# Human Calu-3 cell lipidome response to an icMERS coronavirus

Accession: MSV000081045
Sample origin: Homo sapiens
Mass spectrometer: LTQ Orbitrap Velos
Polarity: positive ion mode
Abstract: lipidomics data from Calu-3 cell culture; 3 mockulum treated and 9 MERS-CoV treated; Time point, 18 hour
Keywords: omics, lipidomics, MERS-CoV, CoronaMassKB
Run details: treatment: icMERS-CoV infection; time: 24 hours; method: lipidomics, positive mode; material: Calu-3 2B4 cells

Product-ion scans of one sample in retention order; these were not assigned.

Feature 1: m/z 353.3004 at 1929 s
(95.0619,98)
(109.0205,114)
(111.1351,66)
(123.0196,83)
(149.0855,64)
(151.1445,69)
(165.1860,83)
(191.2010,90)
(255.2301,99)
(265.2610,100)
(291.2473,96)
(293.2693,127)
(295.2222,98)
(307.3135,67)
(309.2560,94)
(317.3770,312)
(335.3142,1000)
(336.3149,347)

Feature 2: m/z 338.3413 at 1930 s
(74.0343,97)
(95.0592,35)
(135.0630,34)
(156.1732,71)
(170.1334,116)
(184.2125,116)
(198.1347,128)
(212.2297,113)
(241.2571,40)
(247.3043,200)
(254.3049,127)
(265.2247,95)
(282.2773,131)
(296.3337,44)
(302.3769,55)
(303.3460,309)
(320.3047,156)
(321.3581,1000)

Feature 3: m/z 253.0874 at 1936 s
(59.0608,372)
(81.0564,61)
(111.1426,47)
(138.1593,64)
(151.1390,44)
(155.0726,47)
(165.2028,59)
(169.0311,104)
(179.0964,90)
(192.9625,309)
(194.9655,885)
(196.1987,207)
(207.2047,157)
(210.9859,553)
(217.1471,260)
(218.2008,76)
(235.2302,1000)
(236.2220,333)

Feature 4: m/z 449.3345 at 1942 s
(151.0971,67)
(154.8924,56)
(195.1058,40)
(337.1811,62)
(347.1406,69)
(359.4250,40)
(361.2964,60)
(367.2912,45)
(375.2667,109)
(389.2768,172)
(391.0131,122)
(393.2548,51)
(403.3171,42)
(413.4465,59)
(431.3069,864)
(432.3307,95)
(433.2480,52)
(449.3322,1000)

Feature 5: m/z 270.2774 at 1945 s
(88.0776,43)
(110.0428,38)
(114.0289,54)
(164.1717,57)
(172.1700,94)
(185.0943,94)
(187.0537,36)
(196.1068,36)
(207.0069,81)
(210.1828,61)
(211.2224,40)
(212.2235,119)
(213.0685,48)
(228.2051,114)
(234.2757,163)
(235.2596,179)
(252.1922,659)
(253.2677,1000)

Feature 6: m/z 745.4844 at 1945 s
(103.1424,46)
(117.0694,61)
(128.9527,117)
(158.0656,45)
(163.1106,139)
(184.0727,625)
(185.0771,75)
(193.1005,169)
(213.9765,47)
(219.1736,1000)
(231.8945,52)
(267.2180,49)
(305.2815,52)
(355.2554,87)
(380.3833,61)
(390.2916,52)
(463.2243,78)
(585.2867,60)

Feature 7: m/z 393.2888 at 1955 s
(71.0452,213)
(72.0939,63)
(113.0810,304)
(114.0688,239)
(148.9504,932)
(149.9695,813)
(150.9576,469)
(166.9785,199)
(167.9723,179)
(169.0357,123)
(262.0448,115)
(263.2144,132)
(279.2041,235)
(280.1791,764)
(281.1630,1000)
(335.3978,158)
(375.3760,607)
(376.3668,229)

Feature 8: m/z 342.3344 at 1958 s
(94.1288,478)
(95.8709,505)
(128.9530,710)
(270.3142,790)
(311.2191,615)
(312.3239,1000)
(314.3436,587)

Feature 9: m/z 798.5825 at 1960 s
(183.9581,126)
(390.3997,120)
(465.5009,115)
(591.7062,207)
(599.5463,107)
(657.6439,321)
(698.3414,120)
(713.5167,244)
(738.4887,193)
(739.4847,280)
(740.4051,118)
(741.2773,112)
(754.2477,164)
(755.3405,104)
(763.5597,119)
(776.8133,115)
(780.5325,1000)
(781.5441,309)

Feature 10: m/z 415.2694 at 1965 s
(171.0047,103)
(172.0079,48)
(189.0151,170)
(190.0183,97)
(301.1399,444)
(302.1433,942)
(303.1454,162)
(415.2707,1000)

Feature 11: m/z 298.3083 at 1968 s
(71.1059,66)
(88.0976,82)
(97.1301,79)
(102.0693,68)
(111.0700,41)
(125.1167,66)
(134.9932,38)
(136.9294,57)
(235.2440,47)
(239.1486,144)
(240.1556,77)
(241.1965,43)
(245.2431,85)
(253.1718,93)
(263.2805,355)
(270.2259,52)
(280.2855,963)
(281.2198,1000)

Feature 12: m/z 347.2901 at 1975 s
(97.0531,69)
(123.0547,100)
(151.0729,80)
(165.0816,83)
(174.9607,75)
(191.1119,116)
(203.0655,103)
(207.0396,94)
(217.1811,67)
(231.1475,96)
(237.2273,93)
(245.2602,119)
(263.1307,78)
(287.0959,135)
(291.1526,142)
(329.2335,1000)
(330.2638,142)
(347.2863,698)

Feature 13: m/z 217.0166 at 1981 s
(83.0868,34)
(107.0724,24)
(115.0593,96)
(133.0767,33)
(154.9568,639)
(157.1020,1000)
(158.1061,102)
(161.1009,24)
(171.0028,84)
(173.0924,640)
(174.2033,28)
(175.1127,258)
(176.0300,246)
(176.9678,47)
(189.1075,78)
(189.8126,47)
(199.1661,544)
(199.8662,58)

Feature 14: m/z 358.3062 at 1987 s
(225.0798,5)
(296.3303,28)
(318.8553,11)
(328.8504,12)
(334.3136,6)
(339.3404,12)
(340.3590,5)
(358.3064,1000)

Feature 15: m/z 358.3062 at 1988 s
(151.1011,48)
(201.1885,103)
(215.1726,54)
(231.2310,93)
(232.1502,146)
(253.0002,63)
(280.1985,74)
(291.2978,59)
(296.2867,227)
(297.3441,60)
(299.1617,111)
(312.3573,66)
(315.2182,52)
(316.2944,64)
(319.3394,49)
(339.3794,148)
(340.3143,1000)
(341.2829,483)

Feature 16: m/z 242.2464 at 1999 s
(88.0991,99)
(99.0789,42)
(102.0822,97)
(121.0844,76)
(125.9230,65)
(128.1053,110)
(153.0791,49)
(181.9919,224)
(183.0168,259)
(186.8846,53)
(198.9132,50)
(200.1708,87)
(201.1018,83)
(206.0749,81)
(207.1682,226)
(208.1560,61)
(224.1795,645)
(225.2101,1000)

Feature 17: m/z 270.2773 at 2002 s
(96.9095,57)
(123.1064,52)
(125.1010,64)
(129.0192,57)
(137.0769,51)
(149.0735,82)
(151.0879,78)
(155.0080,57)
(202.0310,52)
(207.0641,154)
(210.1985,149)
(212.1196,150)
(224.1471,97)
(226.9319,74)
(234.2579,72)
(235.2088,311)
(252.2179,656)
(253.1761,1000)

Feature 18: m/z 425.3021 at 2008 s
(142.0643,67)
(143.1156,41)
(160.0910,45)
(161.0774,38)
(267.1811,38)
(313.2549,145)
(323.2806,44)
(335.3444,58)
(341.2632,195)
(353.4257,128)
(365.3069,95)
(366.8007,41)
(369.2585,1000)
(370.4155,56)
(389.3363,48)
(406.4700,91)
(407.3908,325)
(408.4418,238)

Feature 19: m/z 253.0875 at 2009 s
(59.0724,157)
(108.9623,40)
(125.1567,35)
(137.1457,50)
(150.9698,39)
(175.0006,66)
(179.1533,54)
(189.1536,44)
(192.9320,368)
(195.0147,376)
(196.1721,259)
(197.1053,58)
(207.1354,77)
(209.0929,50)
(210.9010,452)
(217.1359,107)
(235.1356,1000)
(236.2248,194)

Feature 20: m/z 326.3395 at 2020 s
(97.0751,121)
(111.0092,152)
(116.0352,77)
(123.0541,84)
(137.0720,74)
(183.1328,102)
(228.2759,630)
(249.2390,100)
(250.9438,492)
(256.1338,110)
(266.1662,266)
(267.2212,950)
(284.3103,247)
(289.3587,87)
(290.3096,390)
(291.3233,443)
(308.2326,1000)
(309.3737,734)

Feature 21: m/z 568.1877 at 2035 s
(226.1191,54)
(371.0713,477)
(428.3020,43)
(451.3182,44)
(483.0783,52)
(505.5163,78)
(506.4415,45)
(507.3199,113)
(508.3819,176)
(510.6900,141)
(519.1008,1000)
(523.7375,105)
(537.8987,52)
(546.2156,86)
(549.5853,200)
(550.4579,341)
(551.4508,202)
(560.1844,46)

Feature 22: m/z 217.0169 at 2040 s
(83.1118,32)
(111.0641,74)
(115.0259,33)
(121.0614,38)
(133.0024,76)
(147.1786,26)
(155.0533,401)
(157.0394,1000)
(157.9769,112)
(159.0711,53)
(161.0798,27)
(171.1909,26)
(173.0729,625)
(175.0572,117)
(176.0212,200)
(189.1255,55)
(199.1273,553)
(200.0195,22)

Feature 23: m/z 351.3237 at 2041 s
(95.0848,574)
(97.1005,368)
(109.1006,732)
(111.1162,339)
(113.0591,373)
(123.1163,787)
(137.1320,1000)
(141.0904,301)
(151.1477,484)
(165.1266,285)
(165.1632,353)
(179.1422,250)
(179.1787,370)
(183.1372,874)
(207.1733,320)
(249.2203,249)
(333.3136,655)
(351.3214,744)

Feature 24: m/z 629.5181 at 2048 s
(128.9530,8)
(350.8696,9)
(363.2725,20)
(368.8792,8)
(388.2809,8)
(431.3351,190)
(452.9742,53)
(453.9765,10)
(461.3320,28)
(475.3964,83)
(487.3972,25)
(500.4012,8)
(517.3950,376)
(542.8757,8)
(543.4587,76)
(557.4681,9)
(614.4972,15)
(629.5173,1000)

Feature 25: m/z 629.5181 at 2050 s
(364.3179,38)
(431.3914,212)
(432.5135,24)
(461.4683,43)
(475.4521,119)
(476.4509,44)
(487.4980,73)
(488.4988,16)
(517.4841,1000)
(518.4569,258)
(543.4922,157)
(544.5245,33)
(545.1484,16)
(557.6460,16)
(573.4994,22)
(587.1578,15)
(611.5496,50)
(612.5127,24)

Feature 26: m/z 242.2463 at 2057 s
(88.1101,119)
(98.1198,85)
(108.0856,60)
(123.1450,68)
(128.1192,136)
(165.1877,103)
(168.0838,118)
(172.1518,65)
(182.0610,210)
(182.9924,73)
(184.1979,121)
(187.0896,63)
(196.2250,81)
(198.9764,69)
(206.1602,87)
(207.1860,70)
(224.1599,947)
(225.1329,1000)

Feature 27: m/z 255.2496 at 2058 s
(114.0653,22)
(123.0866,31)
(127.9503,31)
(135.1304,30)
(136.1125,24)
(137.1550,26)
(142.0278,22)
(143.1495,38)
(149.1597,25)
(150.1616,35)
(163.2045,22)
(171.1920,33)
(185.2375,34)
(195.1222,91)
(219.2085,130)
(220.2486,566)
(237.2504,354)
(238.2462,1000)

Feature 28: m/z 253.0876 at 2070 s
(59.0677,260)
(123.0562,45)
(125.0688,47)
(137.1151,64)
(138.0736,71)
(168.9540,46)
(177.1247,57)
(179.1473,45)
(192.9797,306)
(194.9646,535)
(196.1818,162)
(197.0965,74)
(207.2266,104)
(210.9989,542)
(217.1924,187)
(225.2163,72)
(235.1507,1000)
(236.2226,146)

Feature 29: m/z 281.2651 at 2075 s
(95.1053,34)
(97.0565,35)
(113.9859,45)
(135.0778,37)
(137.0817,41)
(149.0415,43)
(163.1053,45)
(177.1097,34)
(184.1691,38)
(198.1909,39)
(212.1301,53)
(226.2221,38)
(245.2497,49)
(246.1503,116)
(247.1929,529)
(263.1881,139)
(264.1916,289)
(265.2002,1000)

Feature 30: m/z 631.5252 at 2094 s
(140.1065,15)
(364.2752,25)
(431.3344,50)
(432.3379,154)
(433.3398,89)
(454.9724,26)
(475.3962,50)
(476.3997,156)
(477.4032,80)
(489.4001,18)
(517.3932,28)
(518.3984,177)
(519.4008,213)
(544.4639,42)
(545.4651,66)
(558.4774,22)
(616.5046,22)
(631.5256,1000)

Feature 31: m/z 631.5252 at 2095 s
(364.2829,36)
(365.3458,34)
(431.3631,79)
(432.3599,214)
(433.3775,143)
(462.3454,52)
(463.3374,39)
(475.4475,33)
(476.4140,113)
(477.4163,73)
(488.4329,64)
(489.4496,65)
(517.4587,175)
(518.4607,879)
(519.4457,1000)
(520.4055,31)
(544.5214,136)
(545.5046,185)

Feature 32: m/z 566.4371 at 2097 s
(321.3140,80)
(365.8517,80)
(369.3745,515)
(372.1099,103)
(436.4348,70)
(481.3329,193)
(482.2179,139)
(486.7388,86)
(506.4219,203)
(507.5867,265)
(508.5064,86)
(510.7164,72)
(511.4979,77)
(522.7696,147)
(525.3769,70)
(531.4114,108)
(548.3505,1000)
(549.3602,498)

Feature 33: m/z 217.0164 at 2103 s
(111.0152,43)
(115.0000,49)
(119.0495,27)
(133.1227,43)
(135.0747,38)
(147.1249,38)
(154.9684,264)
(156.0548,21)
(157.0839,1000)
(158.0661,32)
(159.1302,23)
(173.0341,410)
(174.1489,33)
(175.0927,99)
(175.9820,95)
(188.1074,15)
(189.1174,45)
(199.0526,449)

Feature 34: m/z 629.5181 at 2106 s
(140.1066,6)
(363.2732,19)
(364.2811,9)
(388.2803,9)
(431.3355,222)
(444.3435,7)
(461.3333,29)
(475.3976,77)
(487.3977,31)
(500.4038,11)
(517.3958,403)
(543.4601,86)
(555.4604,8)
(556.4680,8)
(557.4763,10)
(573.4589,6)
(614.4977,21)
(629.5201,1000)

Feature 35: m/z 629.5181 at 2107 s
(364.3181,39)
(431.4083,228)
(461.3957,55)
(475.4650,45)
(487.4590,83)
(500.4561,15)
(517.4423,1000)
(543.5206,149)
(573.4854,12)
(599.5705,15)
(614.5753,11)

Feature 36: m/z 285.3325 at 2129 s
(102.0907,28)
(285.3331,1000)

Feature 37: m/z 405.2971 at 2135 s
(71.0637,143)
(99.0004,433)
(113.1034,247)
(127.0509,378)
(141.1185,482)
(148.9497,529)
(247.0811,1000)
(261.1141,756)
(265.1140,139)
(275.1549,793)
(289.1806,643)
(293.2597,124)
(307.2960,120)
(345.2118,107)
(347.4132,98)
(361.3850,128)
(387.4547,674)
(388.3209,166)

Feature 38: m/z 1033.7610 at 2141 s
(642.3354,268)
(678.7736,282)
(698.6137,509)
(748.5823,243)
(913.9582,366)
(914.6967,436)
(930.6861,293)
(948.5732,890)
(949.4669,1000)
(951.3795,270)
(958.8912,401)
(961.1849,581)
(991.3138,613)
(997.8177,499)
(998.8549,487)
(1000.6940,262)
(1012.5048,728)
(1016.2534,976)

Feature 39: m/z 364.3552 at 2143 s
(100.0134,774)
(181.0192,78)
(182.0978,92)
(196.1273,166)
(210.2338,150)
(238.2561,104)
(247.1849,233)
(252.2418,75)
(265.2452,165)
(266.2455,129)
(279.0682,70)
(280.2723,103)
(282.2496,1000)
(294.3160,169)
(308.2515,146)
(329.3291,78)
(346.2189,393)
(347.2676,474)

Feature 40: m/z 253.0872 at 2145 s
(59.0880,145)
(125.1137,58)
(138.1224,80)
(151.1689,35)
(165.1492,48)
(169.0525,78)
(175.0981,45)
(177.1747,73)
(192.9875,309)
(195.0858,387)
(196.2342,137)
(197.1658,66)
(207.1353,66)
(211.0218,445)
(217.2279,153)
(218.2597,78)
(235.2421,1000)
(236.2432,144)

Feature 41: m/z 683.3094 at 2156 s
(309.3238,28)
(340.7061,18)
(359.3977,21)
(365.3748,14)
(429.1988,24)
(497.4933,19)
(515.5069,17)
(520.6422,21)
(585.4449,18)
(598.5987,39)
(601.4481,20)
(623.3442,58)
(625.4634,47)
(639.5746,24)
(647.0106,21)
(664.4865,29)
(665.4995,154)
(666.3601,1000)

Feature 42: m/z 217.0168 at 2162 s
(55.0430,23)
(111.0479,50)
(115.0906,45)
(121.0349,13)
(127.1694,15)
(135.0565,13)
(143.0659,30)
(147.1138,50)
(155.0866,507)
(157.0609,1000)
(157.9195,196)
(161.1364,62)
(173.1043,560)
(175.0806,102)
(176.0264,63)
(189.1026,35)
(198.2420,37)
(199.1945,535)

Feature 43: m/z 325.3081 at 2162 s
(95.0849,109)
(97.1005,69)
(103.0746,26)
(109.1006,84)
(111.1161,34)
(123.1163,58)
(135.1161,23)
(137.1319,36)
(149.1317,22)
(153.1266,17)
(163.1480,19)
(233.2253,19)
(235.2410,30)
(251.2362,21)
(253.2516,139)
(265.9867,25)
(271.2621,832)
(325.3068,1000)

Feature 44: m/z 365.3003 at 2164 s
(95.9615,133)
(103.0543,132)
(117.9614,157)
(196.1463,134)
(196.1582,128)
(216.9103,170)
(267.7536,146)
(270.3113,184)
(303.1438,185)
(324.2529,142)
(340.8157,169)
(365.3043,1000)

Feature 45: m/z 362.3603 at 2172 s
(165.1018,85)
(167.1296,77)
(243.0067,63)
(249.2749,70)
(271.2479,79)
(274.1744,60)
(278.2991,59)
(280.8006,98)
(289.2940,135)
(295.2551,70)
(302.2483,148)
(303.2326,152)
(304.3141,93)
(307.0568,79)
(316.2760,97)
(321.2794,72)
(344.3245,394)
(345.2430,1000)

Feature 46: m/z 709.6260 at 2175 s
(389.4331,788)
(447.3220,203)
(473.3163,177)
(563.6895,226)
(580.4508,180)
(624.3069,212)
(625.2657,275)
(648.6870,163)
(649.6968,458)
(650.8612,398)
(651.8873,457)
(653.5405,282)
(665.7916,410)
(673.3657,252)
(680.3683,276)
(691.6657,573)
(692.4714,1000)
(701.1216,496)

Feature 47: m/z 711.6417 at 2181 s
(587.6940,239)
(591.5583,226)
(597.6130,236)
(613.5563,273)
(626.4091,259)
(627.1655,598)
(629.2827,255)
(635.4667,315)
(637.4767,211)
(648.2626,244)
(651.3878,345)
(652.5080,196)
(653.5217,444)
(675.4218,297)
(680.3851,205)
(693.5401,1000)
(694.4774,528)
(698.6940,230)

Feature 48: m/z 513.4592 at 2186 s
(337.2489,72)
(383.3057,73)
(386.1895,79)
(410.4108,69)
(425.2272,109)
(428.4547,127)
(439.3926,74)
(453.1687,288)
(453.9912,164)
(455.1719,575)
(456.1581,88)
(457.3100,109)
(458.4023,548)
(467.4613,186)
(470.1260,125)
(477.4327,83)
(495.2711,1000)
(496.3934,490)

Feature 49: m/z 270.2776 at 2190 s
(128.0509,68)
(150.1241,71)
(151.1275,52)
(152.1579,43)
(166.1737,46)
(198.2512,58)
(206.9136,54)
(209.2079,42)
(210.1886,89)
(211.1292,69)
(212.1143,66)
(224.2090,44)
(226.1072,56)
(228.1513,106)
(235.1853,160)
(242.1362,44)
(252.1793,628)
(253.2770,1000)

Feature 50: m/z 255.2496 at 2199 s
(109.0868,24)
(123.1002,49)
(124.1325,26)
(135.0849,26)
(137.0502,25)
(138.1578,27)
(149.0442,43)
(150.1157,24)
(157.1246,25)
(171.1556,33)
(185.2106,36)
(195.1376,73)
(199.1754,26)
(209.0993,38)
(219.1693,141)
(220.1609,595)
(237.1513,356)
(238.1513,1000)

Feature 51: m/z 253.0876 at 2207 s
(59.0143,176)
(123.0941,50)
(137.0965,48)
(138.1090,56)
(151.0755,73)
(165.1908,43)
(168.9332,76)
(174.9958,55)
(178.1347,53)
(192.9782,214)
(193.8825,53)
(195.0097,375)
(196.1426,142)
(211.0178,429)
(217.2216,144)
(225.1620,43)
(235.1645,1000)
(236.1642,155)

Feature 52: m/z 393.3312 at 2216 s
(123.0598,63)
(137.0232,48)
(149.0811,80)
(151.0648,85)
(165.0520,70)
(193.1719,52)
(207.1836,56)
(277.3353,73)
(281.2107,68)
(308.8014,48)
(331.3339,60)
(333.2263,187)
(336.3836,49)
(347.3120,83)
(349.2558,54)
(357.3600,136)
(375.3642,1000)
(376.3587,193)

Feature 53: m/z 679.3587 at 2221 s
(353.4275,100)
(397.3492,97)
(409.1990,91)
(413.1723,76)
(435.5343,86)
(497.0159,84)
(533.5944,105)
(574.5972,112)
(594.4307,122)
(597.3721,120)
(619.5042,223)
(620.9124,170)
(621.5468,188)
(623.4235,183)
(643.6724,94)
(660.9363,402)
(661.6065,1000)
(662.6257,357)

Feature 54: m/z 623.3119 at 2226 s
(147.1165,45)
(148.1199,26)
(189.1633,15)
(190.1663,14)
(223.0511,14)
(239.0463,14)
(244.9969,40)
(295.1089,21)
(296.1118,21)
(321.0280,19)
(377.0905,37)
(378.0936,40)
(433.1526,247)
(434.1561,378)
(435.1583,118)
(510.1878,14)
(566.2506,17)
(623.3148,1000)

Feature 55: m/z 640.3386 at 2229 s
(168.0300,14)
(455.2560,12)
(555.0692,19)
(556.0333,18)
(580.4749,14)
(582.1935,30)
(583.2982,29)
(584.3964,65)
(622.4957,138)
(623.4529,1000)

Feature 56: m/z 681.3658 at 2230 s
(184.0919,51)
(370.3728,36)
(385.3206,44)
(507.4370,48)
(518.4750,36)
(519.8497,39)
(543.5753,39)
(546.9723,56)
(596.1430,88)
(621.3832,1000)
(622.4171,601)
(623.3111,63)
(639.4922,77)
(644.8727,50)
(662.6096,106)
(663.5712,270)
(664.4373,99)
(673.0771,85)

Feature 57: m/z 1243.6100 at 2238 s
(434.0782,15)
(509.3596,21)
(510.3019,22)
(566.3859,32)
(567.2553,12)
(621.3364,641)
(622.3478,1000)
(623.3619,537)
(624.0061,21)

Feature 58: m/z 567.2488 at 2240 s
(215.0728,21)
(216.0761,18)
(243.2049,18)
(271.1442,31)
(272.1624,43)
(273.1667,37)
(279.0581,22)
(280.0925,26)
(281.1112,17)
(335.1339,39)
(336.1981,70)
(337.1766,74)
(378.1387,22)
(454.1576,34)
(455.1382,46)
(509.2741,38)
(510.2391,371)
(511.2021,1000)

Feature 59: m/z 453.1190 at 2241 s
(223.0422,291)
(241.0439,32)
(279.0982,79)
(297.1440,16)
(381.3445,20)
(397.0718,1000)
(435.3767,15)
(453.1174,102)

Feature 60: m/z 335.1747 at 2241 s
(192.9978,23)
(204.9597,33)
(213.0749,29)
(215.0905,56)
(222.9863,188)
(243.1353,349)
(253.2083,13)
(255.2127,23)
(269.1856,14)
(271.1771,217)
(277.1145,117)
(279.0953,1000)
(281.0876,63)
(283.1547,36)
(295.1853,24)
(305.1974,19)
(317.3480,65)
(335.1759,209)

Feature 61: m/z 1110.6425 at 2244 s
(489.3218,604)
(490.8942,456)
(515.4030,364)
(643.5468,250)
(699.3358,214)
(800.9007,458)
(827.5786,514)
(836.7247,257)
(981.6707,207)
(989.9774,396)
(992.6960,253)
(995.6967,240)
(1025.3298,172)
(1066.5494,241)
(1067.5793,350)
(1075.4640,303)
(1092.5066,1000)
(1093.4320,368)

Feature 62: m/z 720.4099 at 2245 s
(183.9912,40)
(364.3403,15)
(565.4064,12)
(605.7643,11)
(621.3820,1000)
(622.4221,22)
(660.3956,19)
(677.4187,16)
(678.3860,13)
(702.6448,46)
(703.5804,12)
(720.4172,207)

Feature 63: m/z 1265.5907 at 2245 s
(114.0327,18)
(159.1356,18)
(169.0268,17)
(230.0694,19)
(387.3935,18)
(400.2817,22)
(406.7460,18)
(414.3423,18)
(426.2369,21)
(495.2790,19)
(513.8807,18)
(580.4186,18)
(643.2897,533)
(644.2930,1000)
(645.2958,585)
(700.2773,22)
(818.4104,22)
(1165.0076,23)

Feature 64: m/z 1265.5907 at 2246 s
(643.3647,599)
(644.3608,1000)
(645.3445,598)

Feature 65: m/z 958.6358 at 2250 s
(213.1638,25)
(215.1421,74)
(223.0506,158)
(243.1746,26)
(271.2047,175)
(279.1130,273)
(297.1214,26)
(335.1759,188)
(338.3401,77)
(397.0588,30)
(433.1520,108)
(453.1208,304)
(509.1829,1000)
(510.1683,21)
(565.2466,177)
(568.3034,18)
(621.3079,952)
(695.6086,18)

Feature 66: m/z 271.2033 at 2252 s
(120.9922,61)
(145.1117,19)
(149.0717,10)
(151.0365,17)
(157.0546,11)
(159.0080,370)
(173.1056,19)
(187.0818,28)
(213.1094,42)
(215.1036,1000)
(215.8863,13)
(229.2751,13)
(243.2594,32)
(253.2242,26)

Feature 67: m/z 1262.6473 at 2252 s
(604.9421,28)
(817.9119,39)
(822.5714,59)
(910.4467,37)
(944.3944,86)
(950.7029,118)
(951.8234,1000)
(952.7452,496)
(1079.7870,69)
(1142.4149,28)
(1151.1577,47)
(1178.2727,44)
(1202.6342,57)
(1203.7316,31)
(1220.9879,42)
(1227.8219,26)
(1244.1201,46)
(1244.7822,31)

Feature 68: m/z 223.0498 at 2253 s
(81.0661,20)
(141.1683,60)
(143.0613,95)
(157.0440,66)
(159.0246,291)
(163.0913,33)
(165.0952,44)
(177.1318,29)
(179.0087,23)
(180.0787,25)
(183.0189,113)
(187.1034,27)
(193.0646,25)
(195.1097,40)
(204.0850,61)
(204.9908,1000)
(206.0097,52)
(207.0401,77)

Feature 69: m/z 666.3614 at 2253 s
(215.1422,18)
(223.0511,12)
(271.2046,42)
(279.1133,45)
(335.1755,92)
(433.1515,16)
(453.1203,35)
(509.1825,283)
(565.2451,180)
(621.3074,1000)

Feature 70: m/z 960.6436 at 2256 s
(223.0509,234)
(224.0536,116)
(271.2052,133)
(272.2079,132)
(279.1135,218)
(280.1165,179)
(335.1750,152)
(336.1812,143)
(340.3576,178)
(453.1157,188)
(454.1266,181)
(509.1802,569)
(510.1859,958)
(511.1887,420)
(565.2447,111)
(621.3035,257)
(622.3114,1000)
(623.3131,635)

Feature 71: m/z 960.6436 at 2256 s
(340.3936,18)
(565.3093,11)
(566.3332,21)
(567.4004,14)
(621.4414,377)
(622.4236,1000)
(623.3651,788)
(624.0251,32)

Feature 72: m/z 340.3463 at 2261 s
(95.0364,19)
(111.0266,19)
(129.1533,20)
(143.0596,22)
(171.2076,21)
(199.1759,19)
(214.2676,22)
(227.2609,20)
(242.2324,26)
(256.2808,21)
(269.2936,19)
(270.3174,29)
(283.3373,21)
(284.3112,38)
(303.3175,37)
(305.3445,492)
(322.3830,201)
(323.3592,1000)

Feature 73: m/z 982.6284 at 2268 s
(362.2036,135)
(643.4068,282)
(644.3403,793)
(645.3781,1000)
(760.7029,174)
(769.7618,129)
(797.7636,138)
(799.7026,123)
(841.1919,166)
(842.0763,213)
(863.6354,502)
(897.6973,916)
(898.7208,365)
(924.5618,211)
(937.1037,161)
(938.4906,123)
(964.5834,621)
(965.5494,302)

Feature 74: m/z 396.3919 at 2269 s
(112.0387,15)
(141.0697,16)
(143.0852,32)
(147.0213,24)
(157.0083,18)
(159.0797,99)
(175.0150,52)
(195.0570,33)
(205.0410,48)
(211.0488,22)
(223.0510,1000)
(239.0447,23)
(241.0615,227)
(284.3300,40)
(303.0163,16)
(350.3043,24)
(378.3734,17)
(396.3891,49)
